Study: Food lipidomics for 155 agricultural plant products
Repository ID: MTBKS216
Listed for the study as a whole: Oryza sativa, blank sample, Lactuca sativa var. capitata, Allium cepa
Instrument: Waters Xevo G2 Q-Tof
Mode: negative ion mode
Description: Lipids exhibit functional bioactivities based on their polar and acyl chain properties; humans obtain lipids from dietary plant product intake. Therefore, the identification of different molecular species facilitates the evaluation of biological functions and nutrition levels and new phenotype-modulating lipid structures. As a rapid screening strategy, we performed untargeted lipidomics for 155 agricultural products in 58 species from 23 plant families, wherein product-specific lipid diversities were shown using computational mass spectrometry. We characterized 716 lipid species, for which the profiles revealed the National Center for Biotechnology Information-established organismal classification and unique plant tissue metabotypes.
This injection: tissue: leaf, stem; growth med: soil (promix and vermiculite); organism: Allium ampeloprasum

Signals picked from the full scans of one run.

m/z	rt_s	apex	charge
127.871	41	3.0e2	-
1111.522	41	2.9e2	-
134.040	41	2.3e2	-
106.041	41	3.8e2	-
195.811	42	4.8e2	-
263.892	42	2.2e2	-
137.009	42	4.3e2	-
257.814	43	4.2e2	-
223.844	43	2.1e2	-
199.802	44	2.9e2	-
123.057	44	2.6e2	-
160.845	44	2.3e2	-
210.949	44	6.4e2	-
197.808	44	6.1e2	-
162.843	44	4.1e2	-
293.175	44	4.2e2	-
257.819	44	3.8e2	-
303.940	45	2.4e2	-
256.958	45	2.0e2	-
299.870	45	2.8e2	-
261.894	45	5.8e2	-
134.868	45	1.9e2	-
322.712	45	4.6e2	-
121.041	45	2.8e2	-
160.846	46	3.1e2	-
206.979	46	2.5e2	-
195.810	46	5.4e2	-
320.709	46	2.3e2	-
255.823	46	3.8e2	-
199.810	46	2.7e2	-
299.003	47	3.1e2	-
253.000	47	4.2e2	-
134.036	47	2.9e2	-
297.866	48	2.9e2	-
160.841	48	3.2e2	-
187.860	48	2.8e2	-
125.872	48	2.4e2	-
162.982	48	2.2e2	-
295.048	48	3.2e2	-
263.891	48	2.4e2	-
279.854	49	3.1e2	-
180.922	49	2.2e2	-
261.895	49	5.0e2	-
134.987	49	2.4e2	-
257.815	49	3.2e2	-
223.838	50	3.3e2	-
252.996	50	4.2e2	-
162.840	51	4.9e2	-
210.952	51	5.4e2	-
137.007	51	2.3e2	-
299.871	51	2.1e2	-
341.049	51	4.2e2	-
182.838	51	2.9e2	-
257.822	52	4.7e2	-
195.807	52	2.1e2	-
263.891	52	3.1e2	-
187.944	52	2.1e2	-
187.860	52	2.1e2	-
180.923	52	2.0e2	-
134.867	52	4.4e2	-
322.718	52	3.2e2	-
299.002	52	2.6e2	-
320.720	53	5.0e2	-
158.980	53	2.2e2	-
252.997	53	5.4e2	-
132.868	53	3.6e2	-
160.839	53	4.6e2	-
257.818	53	3.8e2	-
261.891	54	3.9e2	-
303.942	54	2.3e2	-
144.883	54	2.4e2	-
265.142	54	6.1e2	-
297.868	54	4.7e2	-
144.876	54	2.4e2	-
206.973	55	3.5e2	-
134.861	55	3.4e2	-
210.952	55	6.1e2	-
318.723	56	2.9e2	-
162.980	56	2.2e2	-
137.009	56	2.4e2	-
324.706	56	1.9e2	-
182.957	56	1.9e2	-
197.809	56	4.4e2	-
1092.492	56	4.0e2	-
121.042	57	4.0e2	-
1094.522	57	3.9e2	-
178.980	57	3.8e2	-
206.977	57	4.0e2	-
169.878	57	2.2e2	-
1091.493	57	6.8e2	-
341.048	57	3.1e2	-
1095.513	57	2.6e2	-
162.838	58	4.5e2	-
320.715	58	5.3e2	-
178.980	58	5.1e2	-
1091.504	58	4.1e2	-
671.481	58	3.8e2	-
125.874	58	3.0e2	-
144.884	59	3.7e2	-
194.085	59	2.2e2	-
257.816	59	4.9e2	-
132.872	59	1.9e2	-
130.038	59	2.2e2	-
1094.511	60	4.3e2	-
324.717	60	2.5e2	-
197.813	60	2.5e2	-
1083.484	60	2.3e2	-
100.936	60	7.0e2	-
297.872	60	3.8e2	-
255.824	60	3.6e2	-
101.932	60	2.7e2	-
164.838	60	2.6e2	-
252.997	61	5.2e2	-
158.974	61	4.8e2	-
178.977	61	3.0e2	-
256.955	61	2.7e2	-
142.882	61	2.8e2	-
210.949	61	7.5e2	-
259.821	61	5.4e2	-
1097.527	61	2.5e2	-
303.940	61	3.2e2	-
199.805	61	2.3e2	-
1094.497	62	4.6e2	-
144.879	62	3.4e2	-
197.807	62	4.6e2	-
141.870	62	2.2e2	-
1096.515	63	5.7e2	-
297.864	63	2.5e2	-
261.896	64	4.6e2	-
252.997	64	3.1e2	-
137.009	64	2.0e2	-
322.721	64	4.2e2	-
256.955	64	3.5e2	-
195.811	65	4.6e2	-
144.882	65	4.4e2	-
309.176	65	4.1e2	-
158.975	65	3.3e2	-
199.810	65	2.7e2	-
160.842	65	4.9e2	-
320.715	65	4.8e2	-
187.863	65	3.5e2	-
299.861	65	3.0e2	-
137.011	66	4.2e2	-
1093.505	66	3.6e2	-
263.887	66	3.4e2	-
125.876	66	4.1e2	-
210.958	66	2.3e2	-
142.883	67	2.6e2	-
134.864	67	3.3e2	-
162.839	67	4.1e2	-
341.050	67	2.1e2	-
109.040	68	5.2e2	-
107.022	68	3.1e2	-
197.807	68	3.4e2	-
132.868	68	2.3e2	-
158.977	69	2.9e2	-
222.839	69	2.5e2	-
255.822	69	7.8e2	-
257.822	69	3.4e2	-
303.941	69	3.1e2	-
297.871	69	2.7e2	-
197.810	69	4.4e2	-
187.860	69	2.4e2	-
199.805	69	3.3e2	-
136.052	69	2.2e2	-
320.714	70	5.7e2	-
164.839	70	2.8e2	-
299.862	70	2.2e2	-
158.980	70	5.0e2	-
1095.522	70	5.0e2	-
671.463	70	2.2e2	-
169.874	70	3.0e2	-
322.719	71	5.0e2	-
299.868	71	2.8e2	-
197.806	72	5.2e2	-
263.893	72	3.2e2	-
324.712	72	2.2e2	-
178.979	72	5.7e2	-
341.046	72	3.1e2	-
263.885	72	3.0e2	-
210.950	72	5.4e2	-
252.999	72	2.6e2	-
256.953	72	2.2e2	-
100.932	72	7.2e2	-
158.976	72	3.9e2	-
100.938	73	4.8e2	-
303.943	73	3.4e2	-
123.056	73	3.0e2	-
261.889	73	5.9e2	-
167.879	73	2.0e2	-
134.867	73	3.2e2	-
669.454	73	2.1e2	-
160.845	73	2.1e2	-
144.881	74	4.3e2	-
695.466	74	2.2e2	-
195.811	75	5.3e2	-
257.820	75	4.0e2	-
255.821	75	3.5e2	-
399.928	75	2.3e2	-
263.890	75	4.5e2	-
187.945	75	2.4e2	-
261.892	75	5.1e2	-
197.812	75	4.5e2	-
311.169	76	4.8e2	-
324.715	76	2.9e2	-
303.944	76	2.8e2	-
137.008	76	2.5e2	-
162.985	77	2.1e2	-
399.937	77	2.0e2	-
199.806	77	2.0e2	-
160.841	77	3.8e2	-
174.954	77	2.2e2	-
144.885	78	2.2e2	-
137.012	78	4.5e2	-
134.866	78	3.8e2	-
123.057	78	2.2e2	-
253.002	78	2.0e2	-
257.823	78	5.3e2	-
1067.483	78	4.8e2	1
223.838	79	2.3e2	-
158.977	79	7.1e2	-
142.882	79	2.0e2	-
164.834	79	3.4e2	-
197.813	79	2.4e2	-
106.044	80	2.4e2	-
255.823	80	4.5e2	-
1095.498	80	2.3e2	-
162.840	80	2.7e2	-
148.054	80	2.0e2	-
1069.489	81	3.6e2	-
144.881	81	3.0e2	-
303.934	81	2.0e2	-
322.717	82	3.8e2	-
252.997	82	2.0e2	-
695.472	82	2.7e2	-
162.841	82	1.9e2	-
106.040	82	2.0e2	-
137.011	83	2.3e2	-
507.271	83	3.9e2	-
255.823	83	4.9e2	-
507.277	83	2.7e2	-
134.868	83	2.1e2	-
197.809	83	3.9e2	-
223.841	83	2.7e2	-
220.849	83	2.4e2	-
263.888	84	3.0e2	-
178.978	84	3.0e2	-
125.876	84	2.9e2	-
142.882	85	3.1e2	-
106.041	85	2.6e2	-
1070.504	85	2.3e2	-
299.006	85	2.1e2	-
174.955	85	2.0e2	-
210.952	85	4.6e2	-
299.001	85	2.7e2	-
293.178	85	4.2e2	-
134.867	86	3.0e2	-
305.938	86	2.4e2	-
137.009	86	2.2e2	-
160.843	86	3.9e2	-
263.891	86	3.7e2	-
297.870	86	3.6e2	-
195.814	87	4.4e2	-
322.718	87	4.0e2	-
303.934	87	3.8e2	-
299.865	87	2.9e2	-
1081.535	87	2.3e2	-
695.458	87	1.9e2	-
357.877	87	3.0e2	-
144.883	87	2.6e2	-
671.473	87	1.9e2	-
187.940	88	4.0e2	-
899.450	88	1.9e2	-
257.822	88	3.6e2	-
881.493	88	2.8e2	-
481.246	88	2.8e2	-
669.446	88	3.9e2	-
132.868	88	2.5e2	-
261.894	88	6.7e2	-
263.885	89	2.4e2	-
210.949	89	4.1e2	-
144.878	89	4.1e2	-
125.874	89	2.4e2	-
324.712	89	2.2e2	-
897.452	89	2.1e2	-
197.811	89	5.4e2	-
560.311	89	4.5e2	-
549.281	90	6.6e2	-
513.306	90	5.3e2	-
560.324	90	4.4e2	-
881.498	90	3.4e2	-
142.880	90	2.4e2	-
182.840	90	2.1e2	-
576.309	90	4.3e2	-
206.974	90	3.7e2	-
120.057	90	2.9e2	-
252.997	90	4.0e2	-
576.299	90	2.5e2	-
695.464	90	2.5e2	-
142.885	90	4.1e2	-
667.063	90	2.0e2	-
199.804	91	2.5e2	-
263.889	91	5.0e2	-
322.714	91	3.7e2	-
885.486	91	2.6e2	-
195.811	92	5.2e2	-
320.722	92	3.0e2	-
560.315	92	2.2e2	-
206.971	92	2.2e2	-
199.806	92	2.6e2	-
197.807	92	6.4e2	-
158.977	92	6.2e2	-
297.874	92	2.6e2	-
187.862	92	2.0e2	-
399.924	93	3.5e2	-
261.898	93	7.2e2	-
132.868	93	2.6e2	-
195.815	94	4.5e2	-
504.314	94	3.6e2	-
297.867	94	2.0e2	-
301.860	94	2.5e2	-
220.846	94	1.9e2	-
259.812	94	3.9e2	-
144.881	94	2.6e2	-
477.280	95	7.6e2	-
206.974	95	3.2e2	-
666.062	95	6.3e2	-
695.463	95	2.8e2	-
483.276	95	3.4e2	-
576.205	96	5.2e2	-
162.839	97	3.2e2	-
195.813	98	4.2e2	-
134.863	98	2.8e2	-
178.977	98	2.4e2	-
206.973	98	2.3e2	-
297.870	98	3.1e2	-
299.866	98	3.0e2	-
109.044	99	4.3e2	-
177.906	99	2.7e2	-
199.810	99	2.7e2	-
337.209	99	2.6e2	-
195.808	99	5.5e2	-
667.061	99	3.0e2	-
320.717	99	2.5e2	-
671.472	99	3.1e2	-
194.083	100	2.3e2	-
483.271	100	2.2e2	-
297.875	100	3.0e2	-
162.843	100	2.6e2	-
305.933	100	2.6e2	-
132.868	100	2.0e2	-
667.074	100	1.9e2	-
399.926	101	3.2e2	-
160.841	101	2.4e2	-
187.862	101	2.1e2	-
303.941	101	3.6e2	-
255.824	102	5.4e2	-
320.717	102	3.6e2	-
158.979	102	6.9e2	-
136.049	102	4.4e2	-
666.072	102	4.4e2	-
477.284	102	3.3e2	-
322.720	102	2.8e2	-
565.336	102	5.7e2	-
737.413	102	4.9e2	-
195.811	102	3.3e2	-
162.838	103	4.3e2	-
739.413	103	3.8e2	-
669.440	103	3.2e2	-
299.000	103	3.1e2	-
261.892	103	7.3e2	-
695.464	103	4.9e2	-
223.840	103	4.9e2	-
263.888	103	5.9e2	-
738.434	103	2.5e2	-
259.820	103	2.0e2	-
221.846	104	7.6e2	-
199.802	104	2.8e2	-
123.058	104	2.4e2	-
125.872	104	2.6e2	-
210.953	104	5.6e2	-
130.039	104	2.2e2	-
109.040	104	6.8e2	-
160.842	104	2.6e2	-
821.511	105	2.9e2	-
672.484	105	2.4e2	-
137.010	105	2.4e2	-
167.874	105	3.0e2	-
299.871	105	2.7e2	-
671.462	106	3.9e2	-
597.311	107	4.4e2	-
261.997	107	2.2e2	-
695.476	107	2.1e2	-
943.480	107	2.1e2	-
182.837	107	2.0e2	-
759.420	108	6.8e2	1
786.431	108	4.0e2	-
160.840	108	2.6e2	-
770.461	109	3.1e2	-
322.708	109	2.9e2	-
